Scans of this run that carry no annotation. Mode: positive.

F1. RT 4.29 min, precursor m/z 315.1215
105.0346;313
106.0365;48
149.0601;1000
150.0638;104

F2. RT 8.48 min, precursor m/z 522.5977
519.2573;39
520.2720;35
522.5978;1000

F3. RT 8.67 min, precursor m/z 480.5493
254.2846;50
480.5510;1000

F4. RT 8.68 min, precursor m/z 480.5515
254.2820;53
464.5168;55
480.5497;1000

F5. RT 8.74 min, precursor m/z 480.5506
254.2846;37
480.5489;1000

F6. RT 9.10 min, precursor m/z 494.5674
242.2859;20
492.5602;13
494.5669;1000

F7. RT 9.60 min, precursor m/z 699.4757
183.0406;46
239.2344;46
263.2356;30
313.2708;36
355.3023;79
367.3034;36
384.3254;1000
385.3299;230
401.3520;549
402.3529;117
575.5037;472
576.5074;163
577.5209;60
665.6008;404
666.5994;159
699.4756;102

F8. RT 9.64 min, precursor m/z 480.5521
226.2524;28
254.2860;25
464.5232;39
480.5514;1000

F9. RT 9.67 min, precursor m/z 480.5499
254.2887;44
464.5215;35
480.5498;1000

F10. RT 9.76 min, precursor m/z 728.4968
135.1172;71
148.9988;148
149.1352;64
183.0401;90
184.0750;79
265.2473;65
267.2635;50
337.1062;431
338.1048;59
339.2878;50
341.3071;72
599.5035;290
600.5082;163
601.5193;654
602.5256;295
603.5356;365
604.5427;123
605.5484;175
606.5533;90
725.5090;105
726.5125;101
728.4977;1000

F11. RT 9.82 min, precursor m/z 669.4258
575.4921;50
646.4283;84
646.9366;80
667.4018;106
667.6105;58
669.4310;1000

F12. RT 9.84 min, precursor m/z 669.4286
87.0449;42
313.2737;38
573.4876;39
575.5098;59
646.4240;133
646.9320;66
647.4181;51
667.3957;186
667.5898;36
667.6354;44
669.4301;1000

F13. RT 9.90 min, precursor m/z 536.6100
282.2813;142
492.5545;50
536.6146;1000

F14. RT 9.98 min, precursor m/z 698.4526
87.0459;37
95.0864;62
109.0997;38
123.1192;67
137.1293;33
183.0434;47
239.2352;57
263.2375;88
313.2786;59
337.2726;53
384.3282;27
417.2518;30
573.4911;85
575.5026;890
576.5088;254
577.5157;113
597.4896;33
599.4956;43
601.4980;32
675.4560;42
675.9579;44
698.4488;1000

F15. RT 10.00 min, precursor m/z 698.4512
87.0449;31
109.1026;41
121.1058;30
123.1177;36
137.1322;31
148.9981;84
183.0425;79
239.2350;43
263.2362;31
313.2706;75
384.3297;45
417.2441;30
573.4889;61
575.5046;682
576.5089;227
577.5125;102
601.5233;42
603.5360;53
649.4043;34
675.4505;71
675.9619;44
698.4500;1000

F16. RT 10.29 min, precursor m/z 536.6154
254.2818;34
281.2963;56
282.2808;189
283.2831;54
284.3310;41
299.3052;56
381.7968;41
426.7959;46
492.5507;109
493.5522;52
534.5773;42
536.6145;1000

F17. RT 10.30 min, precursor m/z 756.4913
184.0737;1000
756.4916;180

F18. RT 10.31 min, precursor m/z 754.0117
87.0454;162
148.9986;639
157.1201;94
184.0735;1000
200.1221;112
475.2902;97
591.3698;99
604.5308;90
605.5508;136
625.5158;272
626.5205;130
627.5277;176
629.5457;130
631.5685;241
632.5768;136
649.4118;113
707.4615;134
708.4667;91
733.4891;296
733.9694;143
750.5197;130
751.5240;435

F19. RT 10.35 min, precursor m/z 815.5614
117.0876;18
184.0744;73
337.1052;70
505.3212;22
563.3752;18
564.3706;17
629.5596;25
631.5684;39
632.5768;30
673.6083;21
686.6177;25
687.6297;21
795.5503;17
812.6065;31
815.5585;1000

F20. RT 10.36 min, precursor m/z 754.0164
87.0475;68
121.0996;68
148.9977;719
184.0734;1000
337.1141;71
337.1631;73
469.2697;69
603.5202;121
624.5076;96
625.5117;194
626.5181;104
627.4562;98
627.5258;89
629.4739;77
629.5523;127
631.5599;275
632.5724;136
733.9995;101
750.4858;75
751.5203;301

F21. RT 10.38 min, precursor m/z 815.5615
157.1065;21
184.0704;34
447.2915;19
563.3871;21
631.5705;36
671.5999;24
673.6110;23
686.6016;40
687.6252;42
737.4964;23
812.6188;27
813.6237;27
815.5584;1000

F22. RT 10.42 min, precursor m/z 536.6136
281.2946;36
282.2802;268
299.3043;75
363.1655;38
365.1677;30
379.8050;31
426.8015;57
492.5539;86
493.5515;64
534.5627;31
536.6138;1000

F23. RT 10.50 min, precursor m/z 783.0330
184.0737;1000

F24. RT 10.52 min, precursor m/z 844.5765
563.3801;39
844.5812;1000

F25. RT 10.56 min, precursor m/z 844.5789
157.1028;31
186.1163;23
215.1419;33
389.2567;35
447.2866;42
505.3317;29
599.4959;37
659.5994;22
679.4753;24
844.5819;1000

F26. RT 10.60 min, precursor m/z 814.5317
87.0443;43
184.0748;24
200.1208;32
359.2057;30
417.2456;42
533.3298;58
591.3871;35
629.5391;27
631.5642;51
649.4131;38
671.5907;31
686.6039;35
687.6260;50
792.5198;25
812.0382;29
812.6041;25
814.5331;1000

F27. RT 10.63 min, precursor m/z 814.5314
87.0439;17
200.1216;36
203.1289;21
417.2473;44
475.2864;43
531.3196;17
533.3292;33
534.3387;19
591.3809;29
592.3721;25
649.4177;22
686.6131;22
687.6279;24
688.6330;15
707.4480;44
765.5039;22
766.5209;17
791.5084;20
792.0373;18
792.5347;20
812.6102;26
814.5339;1000

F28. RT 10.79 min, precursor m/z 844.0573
87.0457;20
97.0638;21
200.1228;35
206.1397;22
229.1420;31
258.1610;20
359.2028;21
417.2474;43
475.2849;47
533.3271;62
591.3712;55
592.3875;28
649.4145;34
707.4623;41
765.4928;27
823.5389;20
824.5546;19
841.0801;34
842.0789;33
844.0549;1000

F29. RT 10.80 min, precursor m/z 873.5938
99.0822;44
175.1299;28
259.2038;47
389.2458;33
505.3344;56
533.2518;61
592.2696;119
593.2764;220
594.2756;108
595.4738;85
596.4755;31
871.5762;348
873.6000;1000

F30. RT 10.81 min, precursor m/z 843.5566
87.0448;45
99.0811;27
117.0927;19
200.1193;29
203.1278;31
261.1684;17
261.2287;16
359.2021;20
475.2863;45
476.2937;26
533.3253;56
591.3728;40
599.4986;24
649.4058;26
707.4491;28
765.4847;21
820.5608;18
821.0641;23
823.5361;22
824.5405;17
841.0788;16
843.5535;1000

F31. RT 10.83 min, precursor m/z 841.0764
87.0448;1000
417.2442;725
475.2953;651
533.3362;711
591.3719;691
649.4134;879
707.4529;812
765.5060;812
821.0486;564

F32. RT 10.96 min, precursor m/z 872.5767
87.0445;32
157.1211;33
200.1165;14
359.2019;24
417.2465;63
475.2871;37
533.3307;42
534.3411;18
591.3665;22
592.2661;20
593.2723;32
594.2777;20
649.4101;26
707.4647;32
708.4552;15
765.4905;32
766.4985;20
823.5384;19
870.1030;34
870.6025;24
872.5761;1000

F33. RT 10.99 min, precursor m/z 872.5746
87.0472;20
157.1242;17
200.1225;23
203.1342;20
206.1363;26
229.1417;35
417.2457;23
475.2899;26
533.2576;22
533.3252;24
591.3729;46
592.2548;20
592.2900;17
593.2776;35
649.4160;30
707.4575;48
765.4956;51
823.5385;17
849.5887;27
870.1036;23
870.5892;20
872.5760;1000

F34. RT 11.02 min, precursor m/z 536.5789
256.2626;282
257.2708;100
281.2978;230
282.2801;1000
283.2832;228
284.2929;668
285.3014;146
298.8767;83
299.3062;313
307.1051;124
336.8029;145
354.8126;86
363.1744;190
363.7897;99
381.8014;180
419.2360;112
426.8034;154
453.7850;82
492.5533;148

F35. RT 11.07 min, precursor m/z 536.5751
251.0436;76
256.2625;246
257.2673;107
281.2974;70
282.2223;80
282.2812;1000
283.2809;173
284.2952;416
299.3055;275
300.3076;79
307.1094;107
318.7997;84
336.8017;139
354.8108;81
363.1692;272
363.7903;90
381.8036;132
426.7951;127
471.8033;67
492.5560;73
534.5639;90

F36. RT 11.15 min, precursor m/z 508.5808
123.1194;22
189.0066;32
253.2650;45
254.2475;280
255.2475;43
271.2780;63
281.2923;33
282.2788;268
283.2839;38
284.2849;26
299.3042;59
506.5233;28
508.5826;1000

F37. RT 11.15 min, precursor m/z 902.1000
99.0815;38
115.0775;26
200.1237;37
229.1438;20
359.2090;20
417.2504;40
475.2874;57
476.2918;19
533.3279;40
575.5014;29
591.3790;29
597.4883;34
599.5062;36
649.4110;32
707.4642;30
708.4385;22
765.4891;22
823.5394;28
881.5700;32
899.6231;24
900.1109;28
902.0975;1000

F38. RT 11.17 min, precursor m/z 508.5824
226.2165;47
253.2623;119
254.2484;865
255.2516;92
256.2534;31
271.2734;173
281.2956;138
282.2803;1000
283.2818;191
284.2905;35
299.3050;189
300.3064;45
310.3081;78
508.5820;862

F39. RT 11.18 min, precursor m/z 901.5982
157.1231;32
229.1411;23
258.1646;30
359.2021;40
417.2555;39
475.2885;42
533.3327;47
573.4918;44
575.4995;45
591.3685;32
597.4843;50
599.5031;25
649.4205;38
707.4676;27
766.5087;25
823.5367;27
899.6234;31
901.5978;1000

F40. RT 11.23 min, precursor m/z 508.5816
253.2670;25
254.2499;137
271.2769;21
282.2791;111
299.3056;24
506.5632;44
508.5821;1000

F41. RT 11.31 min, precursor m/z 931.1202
99.0821;24
157.1227;25
258.1664;29
335.1514;30
337.1558;36
417.2414;26
475.2872;42
533.3264;25
575.5132;26
591.3684;39
592.3734;26
597.4741;48
599.5026;78
649.4089;45
707.4498;32
708.4662;31
765.4924;40
823.5358;25
881.5871;29
928.1419;25
928.6467;28
931.1208;1000

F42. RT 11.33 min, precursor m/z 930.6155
87.0439;32
99.0806;30
200.1201;26
335.1537;19
337.1732;23
417.2448;25
475.2882;41
533.3267;39
591.3710;37
597.4898;27
599.5067;64
600.5035;27
649.4176;19
650.4120;16
707.4571;33
737.4954;16
765.4922;23
823.5309;19
881.5924;20
882.5883;16
907.6201;16
930.6183;1000

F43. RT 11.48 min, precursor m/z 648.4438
337.1059;190
648.4399;1000

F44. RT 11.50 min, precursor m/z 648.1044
115.9672;35
337.1071;217
648.1043;1000

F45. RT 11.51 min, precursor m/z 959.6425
475.2825;30
533.3228;31
591.3763;32
621.4228;29
649.4104;32
708.4633;35
765.4701;36
957.1703;28
959.6409;1000

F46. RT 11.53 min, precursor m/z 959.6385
87.0429;34
200.1211;31
591.3732;34
597.4887;27
599.4909;27
765.4993;29
957.6563;35
959.6406;1000

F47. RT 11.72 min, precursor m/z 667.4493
389.2422;37
409.2576;37
651.4301;66
651.7674;57
652.1042;38
665.5341;55
667.4499;1000

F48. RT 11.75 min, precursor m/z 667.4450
409.2674;33
651.4323;27
665.5356;39
667.4488;1000

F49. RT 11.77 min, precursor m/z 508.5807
282.3213;26
508.5816;1000

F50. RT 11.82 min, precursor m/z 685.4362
685.4361;1000
685.5488;12

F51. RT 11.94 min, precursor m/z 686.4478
423.2568;48
670.7882;63
671.1171;46
683.4341;51
686.4489;1000

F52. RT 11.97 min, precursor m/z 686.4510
452.7879;52
563.3741;37
670.7871;51
686.4519;1000

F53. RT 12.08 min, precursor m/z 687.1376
467.3122;31
685.4377;224
687.1345;1000

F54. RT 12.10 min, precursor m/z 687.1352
496.3345;27
685.4413;199
687.1347;1000

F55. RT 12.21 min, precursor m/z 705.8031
452.2858;55
577.5259;82
705.7981;1000

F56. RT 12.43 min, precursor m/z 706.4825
467.3080;38
577.5237;61
706.4843;1000

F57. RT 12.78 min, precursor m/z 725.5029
148.9979;558
239.2372;89
443.2522;89
467.3102;54
575.4979;121
576.4998;58
577.5125;129
578.5263;59
597.4832;135
598.5032;74
599.4966;199
600.5013;110
603.5347;68
685.4388;119
722.4705;98
723.4920;275
723.6122;66
725.4960;1000

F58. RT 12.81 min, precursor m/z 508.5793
254.2847;36
256.2642;88
268.2928;22
282.3169;31
284.2916;36
284.3337;21
492.5511;30
505.3349;21
508.5821;1000

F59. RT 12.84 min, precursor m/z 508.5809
254.2783;21
256.2662;55
256.2991;29
257.2701;24
284.2932;36
492.5473;24
506.5778;35
508.5812;1000

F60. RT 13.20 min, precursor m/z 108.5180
57.9377;584
72.9383;291
87.0063;450
88.0052;221
90.9486;667
96.0105;288
97.0104;807
99.9495;1000
101.9473;436
102.9538;277
106.0159;938

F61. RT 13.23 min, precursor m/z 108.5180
57.9377;799
72.9381;891
87.0067;402
90.9484;899
96.0124;804
97.0109;644
99.9489;1000
101.9478;379
106.0159;804

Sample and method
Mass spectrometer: maXis
Study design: Untargeted metabolomics survey of many fruits, vegetables and herbs as part of the Global FoodOmics project. Each food item is extracted with ethanol and profiled by LC-MS/MS, with solvent blanks between samples.
Method: solvent blank
Run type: blank
Data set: GFOP - Food - Plate2 fruit vegetable
Keywords: Global FoodOmics, GFOP, Food, fruit, vegetable, microbiome
Accession: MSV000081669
